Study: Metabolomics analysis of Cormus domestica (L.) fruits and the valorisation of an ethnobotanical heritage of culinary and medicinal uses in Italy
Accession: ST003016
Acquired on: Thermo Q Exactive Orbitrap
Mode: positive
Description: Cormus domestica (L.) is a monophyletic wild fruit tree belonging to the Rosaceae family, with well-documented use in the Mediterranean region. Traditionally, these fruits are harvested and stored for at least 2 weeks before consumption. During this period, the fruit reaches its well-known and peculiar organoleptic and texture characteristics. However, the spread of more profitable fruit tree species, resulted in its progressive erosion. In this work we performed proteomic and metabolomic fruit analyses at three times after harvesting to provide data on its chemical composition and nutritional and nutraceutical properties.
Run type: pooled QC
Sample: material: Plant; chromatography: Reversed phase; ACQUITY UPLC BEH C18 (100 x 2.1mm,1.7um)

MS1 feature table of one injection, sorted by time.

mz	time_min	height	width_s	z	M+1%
563.857	9.79	1.6e6	3	2	52
162.991	9.79	1.1e6	3	-	-
541.844	9.80	2.1e6	2	2	65
585.870	9.80	1.1e6	2	2	72
304.248	9.80	4.3e6	3	1	18
287.222	9.80	2.6e6	3	-	-
544.321	9.80	2.2e6	3	2	61
566.335	9.80	2.2e6	2	2	51
588.348	9.80	1.8e6	2	2	50
610.361	9.80	1.3e6	2	2	59
371.240	9.80	1.0e6	3	-	-
293.209	9.81	2.4e6	4	1	16
332.279	9.81	1.0e6	3	-	-
199.169	9.81	9.0e6	3	1	15
111.117	9.81	5.3e6	3	1	9
300.290	9.82	1.2e6	2	-	-
313.235	9.82	3.5e6	4	1	18
310.169	9.82	1.3e6	2	-	-
493.328	9.83	6.0e6	3	1	34
393.261	9.83	1.8e6	4	1	23
273.206	9.84	4.9e6	3	-	-
277.216	9.84	4.2e6	3	-	-
330.336	9.84	3.7e6	3	1	22
471.347	9.84	2.2e6	3	1	36
315.156	9.84	2.3e6	3	1	22
357.261	9.85	2.9e6	3	1	22
335.219	9.85	1.5e6	3	1	21
162.992	9.85	1.0e6	4	-	-
341.206	9.85	3.9e6	3	1	20
335.189	9.85	1.0e6	2	-	-
381.195	9.85	1.0e6	3	1	40
263.198	9.85	1.0e6	3	-	-
525.355	9.86	2.8e6	3	1	31
331.188	9.86	1.1e6	3	-	-
320.256	9.86	2.8e6	3	1	20
297.204	9.86	1.2e6	3	-	-
298.274	9.86	1.0e6	2	-	-
113.096	9.86	1.0e6	12	-	-
311.126	9.87	3.1e6	4	1	12
401.287	9.87	2.2e6	2	1	24
312.253	9.87	3.6e6	2	1	23
269.209	9.87	2.5e6	2	1	16
375.214	9.87	1.5e6	3	1	23
551.319	9.88	5.7e6	4	1	29
183.102	9.88	1.9e6	3	-	-
445.313	9.88	1.2e6	3	-	-
287.222	9.88	1.1e6	2	-	-
419.240	9.88	4.1e6	3	1	26
395.277	9.88	2.2e6	3	1	23
226.159	9.88	1.2e6	3	-	-
441.188	9.89	2.9e6	2	1	23
827.440	9.89	2.4e6	2	1	44
329.159	9.89	2.3e6	2	1	17
462.306	9.89	2.1e6	2	1	23
590.390	9.89	1.9e6	4	1	36
448.290	9.89	1.5e6	2	-	-
493.202	9.89	1.2e6	2	-	-
323.198	9.89	1.0e6	3	-	-
463.266	9.89	5.9e6	4	1	25
595.345	9.89	5.4e6	3	1	38
162.992	9.89	1.0e6	2	-	-
302.305	9.90	3.0e6	3	1	20
763.460	9.90	1.7e6	2	1	48
307.224	9.90	1.1e6	3	-	-
507.293	9.90	5.4e6	5	1	31
639.371	9.90	5.3e6	3	1	36
368.279	9.90	2.9e6	2	1	24
384.310	9.90	2.7e6	2	1	26
377.209	9.90	2.5e6	2	1	22
121.065	9.90	2.5e6	4	-	-
634.416	9.90	2.4e6	4	1	37
502.337	9.90	1.9e6	4	1	37
370.295	9.90	1.2e6	2	-	-
165.091	9.90	1.1e6	3	-	-
227.128	9.91	8.8e6	2	1	13
683.397	9.91	4.6e6	3	1	38
339.253	9.91	1.4e6	3	-	-
162.991	9.91	1.0e6	7	-	-
727.424	9.91	3.8e6	3	1	36
678.442	9.91	2.2e6	3	1	37
546.363	9.91	2.0e6	5	1	30
375.206	9.91	1.7e6	2	2	36
371.327	9.92	4.6e6	2	1	24
428.337	9.92	3.6e6	2	1	25
393.309	9.92	3.4e6	2	1	22
397.220	9.92	2.8e6	2	2	41
493.329	9.92	2.5e6	2	1	34
771.449	9.92	2.2e6	3	1	41
722.468	9.92	1.8e6	3	1	41
414.321	9.92	1.5e6	2	-	-
766.494	9.92	1.2e6	3	1	54
101.314	9.92	1.0e6	2	-	-
471.346	9.93	3.1e6	4	1	29
351.250	9.93	2.6e6	3	-	-
421.235	9.93	2.5e6	2	1	28
467.231	9.93	1.1e6	3	1	33
353.266	9.93	3.7e6	2	1	20
419.232	9.93	2.6e6	3	2	54
441.246	9.93	2.2e6	3	2	62
291.193	9.93	2.2e6	2	-	-
335.255	9.93	2.0e6	3	1	24
271.154	9.93	1.9e6	2	-	-
416.755	9.93	1.6e6	2	2	68
815.476	9.93	1.4e6	2	1	51
472.363	9.94	4.8e6	2	1	32
458.347	9.94	3.6e6	2	1	21
144.948	9.94	3.5e6	223	-	-
465.261	9.94	3.3e6	2	1	30
438.768	9.94	2.0e6	2	2	41
463.258	9.94	1.8e6	2	2	58
320.256	9.94	1.7e6	2	-	-
460.781	9.94	1.4e6	2	-	-
313.274	9.94	1.3e6	2	-	-
485.272	9.94	1.2e6	2	2	50
112.320	9.94	1.1e6	2	-	-
75.044	9.94	4.3e6	19	-	-
319.224	9.94	3.5e6	3	1	18
279.232	9.94	2.9e6	3	1	14
511.258	9.94	1.5e6	2	-	-
474.342	9.94	1.4e6	2	-	-
233.130	9.94	1.2e6	3	-	-
509.287	9.95	4.1e6	2	1	34
516.389	9.95	3.0e6	2	1	30
322.271	9.95	1.8e6	2	-	-
123.327	9.95	1.3e6	2	-	-
255.143	9.95	7.1e6	2	2	31
553.313	9.95	5.9e6	2	1	27
502.373	9.95	1.9e6	2	-	-
344.316	9.96	2.5e6	2	-	-
518.369	9.96	2.0e6	2	-	-
546.399	9.96	1.8e6	2	1	29
511.339	9.96	1.2e6	3	-	-
555.285	9.96	1.0e6	2	-	-
277.156	9.96	8.5e6	3	2	35
597.339	9.96	7.2e6	2	1	34
562.394	9.96	2.6e6	2	-	-
560.415	9.96	2.4e6	3	1	36
604.441	9.96	2.0e6	2	1	33
648.467	9.96	1.3e6	3	-	-
590.425	9.96	1.2e6	3	-	-
311.152	9.96	1.0e6	2	-	-
299.169	9.97	9.8e6	3	2	33
641.365	9.97	5.8e6	3	1	35
402.357	9.97	4.0e6	3	1	26
324.253	9.97	3.7e6	2	1	19
251.164	9.97	1.5e6	3	-	-
291.180	9.97	1.3e6	2	-	-
693.380	9.97	1.2e6	3	-	-
149.060	9.97	1.1e6	3	-	-
307.155	9.97	1.0e6	2	-	-
107.049	9.97	4.3e6	3	-	-
195.101	9.97	2.5e6	2	-	-
333.165	9.97	1.4e6	2	-	-
355.178	9.97	1.2e6	2	-	-
321.182	9.98	9.6e6	2	2	37
343.195	9.98	8.5e6	2	2	37
365.208	9.98	7.2e6	2	2	42
74.379	9.98	4.3e6	2	-	-
685.392	9.98	4.1e6	3	1	40
74.377	9.98	3.3e6	2	-	-
73.828	9.98	2.0e6	3	-	-
74.490	9.98	1.6e6	2	-	-
73.827	9.98	1.5e6	3	-	-
335.206	9.98	1.4e6	2	2	40
74.489	9.98	1.3e6	3	-	-
357.220	9.98	1.3e6	2	-	-
781.432	9.98	1.2e6	3	-	-
313.193	9.98	1.2e6	2	-	-
377.191	9.98	1.1e6	2	-	-
779.515	9.98	8.3e6	3	1	45
387.221	9.98	4.6e6	3	2	46
803.503	9.98	4.2e6	3	-	-
729.418	9.98	3.8e6	3	1	41
823.541	9.98	3.5e6	2	1	50
409.234	9.98	3.4e6	2	2	49
79.271	9.98	2.9e6	3	-	-
79.269	9.98	2.4e6	3	-	-
84.162	9.98	1.6e6	3	-	-
737.406	9.98	1.5e6	3	1	38
84.161	9.98	1.4e6	3	-	-
78.720	9.98	1.3e6	3	-	-
79.382	9.98	1.2e6	2	-	-
78.719	9.98	1.1e6	3	-	-
825.457	9.98	1.0e6	2	-	-
464.813	9.99	2.4e6	2	2	52
421.216	9.99	1.3e6	2	2	56
840.567	9.99	1.0e7	2	1	47
429.301	9.99	8.4e6	2	2	40
451.314	9.99	6.5e6	2	1	17
445.278	9.99	6.0e6	3	2	50
407.288	9.99	5.4e6	2	2	35
423.265	9.99	4.0e6	2	2	40
442.800	9.99	2.3e6	2	2	49
486.827	9.99	2.0e6	2	-	-
431.248	9.99	1.9e6	3	2	43
483.381	9.99	1.6e6	3	-	-
928.620	9.99	1.3e6	3	1	58
378.224	9.99	1.2e6	2	-	-
446.783	9.99	1.1e6	2	-	-
420.787	9.99	1.1e6	2	-	-
497.818	10.00	8.6e6	3	2	54
360.362	10.00	6.7e6	3	1	31
889.549	10.00	5.6e6	3	1	54
467.291	10.00	5.0e6	2	2	48
884.593	10.00	3.9e6	3	1	46
544.322	10.00	2.6e6	2	2	42
489.304	10.00	2.5e6	2	2	65
933.575	10.00	2.2e6	2	1	45
293.209	10.00	2.1e6	3	-	-
773.444	10.00	2.1e6	3	1	39
446.237	10.00	2.0e6	3	2	45
424.224	10.00	1.8e6	3	2	40
490.263	10.00	1.7e6	2	2	44
867.567	10.00	1.5e6	2	1	56
511.318	10.00	1.4e6	2	-	-
817.471	10.00	1.4e6	2	1	35
443.228	10.00	1.4e6	3	-	-
455.351	10.00	1.4e6	4	-	-
465.241	10.00	1.3e6	3	2	57
804.506	10.00	1.1e6	3	-	-
566.335	10.00	1.1e6	2	-	-
522.308	10.00	5.0e6	3	2	60
519.831	10.00	4.0e6	3	2	63
468.250	10.00	2.1e6	2	2	37
473.327	10.01	5.2e6	3	2	56
451.815	10.01	3.4e6	2	-	-
541.844	10.01	2.1e6	2	2	55
517.352	10.01	1.8e6	2	2	63
495.842	10.01	1.7e6	2	-	-
298.274	10.01	1.2e6	3	-	-
280.263	10.01	1.2e6	3	-	-
320.256	10.01	4.7e6	2	1	21
400.305	10.01	1.1e6	2	-	-
405.261	10.02	6.2e6	2	-	-
373.162	10.02	1.4e6	3	-	-
467.349	10.02	1.2e6	2	-	-
322.271	10.02	2.3e6	2	1	23
249.182	10.02	1.6e6	2	-	-
279.193	10.02	1.1e6	2	-	-
389.302	10.02	1.0e6	2	-	-
319.224	10.03	3.0e6	4	1	23
439.318	10.03	1.0e6	2	-	-
88.991	10.04	1.4e6	177	-	-
297.241	10.04	1.7e6	9	1	21
473.362	10.04	1.3e6	3	1	41
283.224	10.05	1.8e6	4	1	18
331.260	10.05	1.2e6	2	-	-
428.373	10.05	1.2e6	2	-	-
228.232	10.06	2.9e6	3	1	15
250.214	10.06	1.8e6	3	-	-
337.235	10.06	1.1e6	5	-	-
274.214	10.07	2.0e6	9	1	20
295.224	10.07	1.2e6	3	-	-
252.232	10.07	1.1e6	9	-	-
391.318	10.08	4.2e6	3	1	27
307.224	10.08	2.1e6	4	1	19
104.107	10.09	2.0e6	3	-	-
493.328	10.09	1.2e6	4	1	33
353.266	10.09	3.3e6	3	1	21
307.261	10.09	2.1e6	4	1	20
262.214	10.10	1.9e6	3	-	-
240.232	10.10	1.8e6	3	1	15
483.381	10.10	6.3e6	3	1	33
145.049	10.11	4.1e6	46	-	-
473.362	10.11	5.7e6	2	1	32
311.294	10.11	4.8e6	2	1	21
419.313	10.11	2.4e6	4	1	28
321.240	10.13	6.3e6	3	1	19
313.274	10.13	2.1e6	3	1	20
293.209	10.13	1.9e6	3	1	19
141.958	10.13	1.5e6	2	-	-
299.258	10.13	1.3e6	3	1	20
675.470	10.14	3.8e6	2	1	48
228.232	10.15	3.0e6	2	1	17
250.214	10.15	2.3e6	2	-	-
141.958	10.15	1.5e6	3	-	-
355.152	10.15	1.3e6	3	-	-
391.245	10.16	2.1e6	2	1	22
389.302	10.16	1.3e6	7	1	24
283.224	10.16	1.4e6	3	-	-
331.224	10.17	4.6e6	4	1	19
312.362	10.17	4.3e6	3	1	32
309.241	10.17	1.8e6	7	1	21
140.068	10.17	1.6e6	16	-	-
309.276	10.17	1.4e6	3	1	24
305.211	10.17	1.3e6	3	-	-
207.174	10.17	1.2e6	3	-	-
485.112	10.17	6.4e6	2	1	37
473.362	10.17	4.5e6	3	1	37
409.346	10.17	2.1e6	2	1	28
701.372	10.17	2.0e6	2	1	37
335.292	10.17	1.5e6	3	1	19
358.368	10.17	1.5e6	2	1	24
365.193	10.17	1.3e6	2	-	-
295.224	10.17	1.2e6	4	-	-
463.130	10.17	1.2e6	2	1	35
589.341	10.17	1.1e6	3	1	36
437.341	10.18	2.9e6	3	1	37
327.251	10.18	1.0e6	3	-	-
455.352	10.18	4.8e6	6	-	-
477.334	10.20	4.7e6	2	1	36
427.245	10.20	1.6e6	2	1	29
323.256	10.20	6.5e6	3	1	19
333.240	10.20	4.3e6	3	1	19
283.263	10.20	3.0e6	3	1	18
293.247	10.21	1.4e6	4	1	26
266.188	10.21	1.0e6	2	-	-
312.184	10.22	3.5e6	2	1	18
477.439	10.22	2.5e6	2	1	39
455.457	10.22	1.1e6	2	1	32
307.260	10.22	1.9e6	3	1	20
395.313	10.23	1.0e6	2	-	-
473.362	10.23	7.6e6	2	1	35
325.235	10.23	1.0e6	3	-	-
130.159	10.24	1.0e7	32	-	-
371.162	10.24	2.3e6	10	-	-
369.384	10.24	2.0e6	3	1	24
141.958	10.24	1.6e6	16	-	-
425.109	10.24	1.5e6	9	1	32
589.341	10.24	1.3e6	2	1	37
409.346	10.24	1.3e6	3	-	-
352.245	10.24	1.1e6	2	-	-
90.977	10.24	1.0e7	20	-	-
407.313	10.24	3.2e6	5	-	-
323.306	10.24	1.6e6	4	-	-
316.204	10.25	3.2e6	5	1	27
261.221	10.25	2.5e6	4	1	22
362.200	10.25	1.8e6	4	1	23
240.232	10.25	1.7e6	2	-	-
542.321	10.25	1.2e6	2	1	29
104.107	10.25	2.9e6	3	-	-
520.340	10.25	1.8e6	3	1	31
262.214	10.25	1.6e6	2	-	-
337.235	10.26	1.7e6	3	-	-
701.372	10.26	1.1e6	2	1	30
363.287	10.26	6.6e6	3	1	24
659.475	10.26	4.6e6	2	1	46
384.193	10.26	3.4e6	2	1	25
637.493	10.26	1.9e6	2	1	44
341.305	10.26	1.2e6	3	-	-
355.320	10.26	1.2e6	3	-	-
478.293	10.27	4.1e6	2	1	30
297.240	10.27	4.0e6	5	1	22
430.389	10.27	2.9e6	3	1	31
500.274	10.27	2.4e6	2	1	30
293.209	10.27	2.4e6	2	1	21
437.341	10.28	2.6e6	5	-	-
456.355	10.28	1.9e6	3	-	-
493.308	10.28	1.3e6	3	1	27
365.266	10.28	9.1e6	3	1	21
247.169	10.28	2.1e6	2	1	21
514.425	10.28	1.3e6	3	1	39
754.574	10.28	1.3e6	3	1	51
343.284	10.28	1.0e6	3	-	-
341.266	10.29	8.0e6	4	1	20
207.174	10.29	1.9e6	2	-	-
403.318	10.29	4.9e6	3	1	28
173.985	10.29	2.5e6	45	-	-
381.336	10.29	1.2e6	3	1	31
385.292	10.30	9.4e6	4	1	22
424.363	10.30	2.9e6	4	1	26
380.337	10.30	2.3e6	4	-	-
257.190	10.30	1.9e6	3	1	22
162.992	10.30	1.2e6	24	-	-
468.389	10.31	3.0e6	4	-	-
375.250	10.31	1.4e6	2	-	-
467.349	10.31	1.3e6	4	1	36
473.345	10.32	7.3e6	5	1	28
517.371	10.32	4.3e6	4	1	30
561.397	10.32	3.2e6	5	1	31
512.415	10.32	2.8e6	5	1	34
605.423	10.32	2.0e6	4	1	38
556.442	10.32	1.9e6	5	1	36
649.449	10.32	1.3e6	5	-	-
304.261	10.32	1.2e6	12	-	-
600.468	10.32	1.5e6	5	-	-
292.204	10.33	5.9e6	3	-	-
285.290	10.33	1.8e6	2	-	-
322.223	10.33	1.8e6	2	-	-
483.381	10.33	1.7e6	3	1	29
406.188	10.33	1.2e6	2	-	-
644.494	10.33	1.0e6	5	1	39
507.488	10.33	8.4e6	2	1	37
237.221	10.33	5.1e6	2	1	17
344.217	10.33	4.6e6	2	1	20
299.306	10.33	4.6e6	2	1	21
362.167	10.33	4.3e6	2	1	15
219.210	10.33	1.8e6	2	-	-
354.172	10.33	1.8e6	2	-	-
366.162	10.33	1.5e6	2	-	-
323.219	10.33	1.3e6	3	-	-
354.249	10.34	1.5e6	2	-	-
279.647	10.35	8.4e6	2	2	28
610.309	10.35	1.7e6	2	1	41
291.630	10.35	1.5e6	2	2	33
271.658	10.35	1.5e6	2	2	42
443.205	10.35	1.0e6	3	-	-
478.293	10.36	9.8e6	2	1	24
500.274	10.36	5.1e6	2	1	25
329.245	10.36	1.7e6	3	-	-
